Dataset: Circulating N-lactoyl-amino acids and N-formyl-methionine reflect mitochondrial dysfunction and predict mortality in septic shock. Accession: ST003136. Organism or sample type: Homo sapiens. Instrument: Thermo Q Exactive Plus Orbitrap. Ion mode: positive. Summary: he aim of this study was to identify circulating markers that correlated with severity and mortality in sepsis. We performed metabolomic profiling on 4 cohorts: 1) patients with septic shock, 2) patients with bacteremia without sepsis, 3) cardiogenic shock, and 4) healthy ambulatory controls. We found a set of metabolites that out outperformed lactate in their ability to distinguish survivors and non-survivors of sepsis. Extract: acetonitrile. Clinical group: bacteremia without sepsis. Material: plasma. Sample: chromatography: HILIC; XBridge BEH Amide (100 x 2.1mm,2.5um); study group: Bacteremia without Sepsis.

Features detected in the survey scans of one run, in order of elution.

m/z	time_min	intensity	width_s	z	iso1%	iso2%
234.027	4.89	1.4e5	7	-	-	-
146.060	4.89	1.1e5	7	-	-	-
191.139	4.89	8.6e4	5	-	-	-
110.071	4.89	8.2e4	15	-	-	-
172.097	4.89	8.2e4	9	-	-	-
279.134	4.89	7.1e4	14	-	-	-
112.051	4.89	4.7e4	15	-	-	-
398.033	4.91	1.0e6	7	1	8	9
523.048	4.91	9.5e5	5	1	13	17
773.077	4.91	5.8e5	5	-	-	-
121.040	4.91	5.0e5	5	-	-	-
251.037	4.91	4.3e5	6	-	-	-
493.130	4.91	4.1e5	5	-	-	-
130.050	4.91	3.9e5	7	-	-	-
158.081	4.91	3.6e5	5	-	-	-
108.011	4.91	3.6e5	7	-	-	-
273.018	4.91	3.4e5	7	-	-	-
545.030	4.91	3.0e5	5	-	-	-
218.054	4.91	2.8e5	5	-	-	-
218.092	4.91	2.6e5	6	-	-	-
795.059	4.91	2.5e5	5	-	-	-
670.044	4.91	1.9e5	5	-	-	-
120.102	4.91	1.8e5	7	-	-	-
143.049	4.91	1.6e5	5	-	-	-
99.067	4.91	1.6e5	7	-	-	-
817.041	4.91	1.4e5	5	-	-	-
286.092	4.91	1.4e5	5	-	-	-
127.019	4.91	1.0e5	5	-	-	-
98.071	4.91	1.0e5	47	-	-	-
337.142	4.91	9.7e4	14	-	-	-
328.067	4.91	9.6e4	6	-	-	-
692.026	4.91	9.4e4	5	-	-	-
245.124	4.91	8.8e4	5	-	-	-
839.022	4.91	7.5e4	5	-	-	-
188.128	4.91	7.3e4	7	-	-	-
140.071	4.91	5.9e4	6	-	-	-
114.055	4.93	5.7e5	8	-	-	-
420.015	4.93	5.3e5	7	-	-	-
300.175	4.93	4.7e5	7	-	-	-
85.028	4.93	4.5e5	5	-	-	-
381.105	4.93	3.4e5	5	-	-	-
167.049	4.93	2.7e5	6	-	-	-
145.128	4.93	2.5e5	5	-	-	-
441.997	4.93	2.3e5	8	-	-	-
145.140	4.93	2.2e5	5	-	-	-
475.064	4.93	2.0e5	7	-	-	-
127.021	4.93	1.9e5	5	-	-	-
163.978	4.93	1.7e5	7	-	-	-
197.053	4.93	1.7e5	5	-	-	-
177.139	4.93	1.2e5	15	-	-	-
136.037	4.93	1.0e5	5	-	-	-
422.011	4.93	7.6e4	5	-	-	-
175.119	4.93	7.2e4	16	-	-	-
360.112	4.93	6.5e4	11	-	-	-
435.989	4.93	6.1e4	5	-	-	-
162.112	4.93	5.3e4	13	-	-	-
153.066	4.93	4.8e4	14	-	-	-
348.098	4.93	4.6e4	12	-	-	-
316.137	4.95	1.2e6	13	1	12	-
171.076	4.95	8.2e5	5	-	-	-
322.157	4.95	7.1e5	6	-	-	-
316.982	4.95	2.8e5	12	-	-	-
463.979	4.95	2.2e5	5	-	-	-
167.115	4.95	2.1e5	6	-	-	-
295.000	4.95	1.8e5	12	-	-	-
332.110	4.95	1.6e5	7	-	-	-
338.131	4.95	9.7e4	5	-	-	-
95.024	4.95	9.1e4	5	-	-	-
170.042	4.95	8.6e4	6	-	-	-
198.021	4.95	7.2e4	11	-	-	-
205.121	4.97	5.0e5	6	-	-	-
185.960	4.97	2.8e5	8	-	-	-
208.140	4.97	2.8e5	6	-	-	-
350.049	4.97	2.1e5	7	-	-	-
100.112	4.97	2.0e5	8	-	-	-
180.102	4.97	1.5e5	6	-	-	-
117.067	4.97	1.4e5	7	-	-	-
221.076	4.97	9.1e4	8	-	-	-
332.956	4.97	8.6e4	8	-	-	-
174.113	4.97	8.1e4	13	-	-	-
196.023	4.99	1.0e6	14	-	-	-
206.135	4.99	6.0e5	6	-	-	-
242.079	4.99	1.5e5	6	-	-	-
146.081	4.99	1.2e5	6	-	-	-
225.207	4.99	6.2e4	15	-	-	-
184.058	5.01	8.5e5	5	-	-	-
154.027	5.01	4.5e5	5	-	-	-
246.095	5.01	3.3e5	6	-	-	-
252.115	5.01	2.0e5	6	-	-	-
230.152	5.01	1.8e5	8	-	-	-
241.085	5.01	1.5e5	6	-	-	-
363.068	5.01	1.5e5	6	-	-	-
116.112	5.03	1.3e6	5	-	-	-
251.137	5.03	1.2e6	5	-	-	-
140.068	5.03	1.0e6	6	-	-	-
228.087	5.03	7.7e5	7	-	-	-
233.063	5.03	6.8e5	8	-	-	-
167.031	5.03	5.8e5	6	-	-	-
95.060	5.03	4.4e5	6	-	-	-
167.074	5.03	4.3e5	9	-	-	-
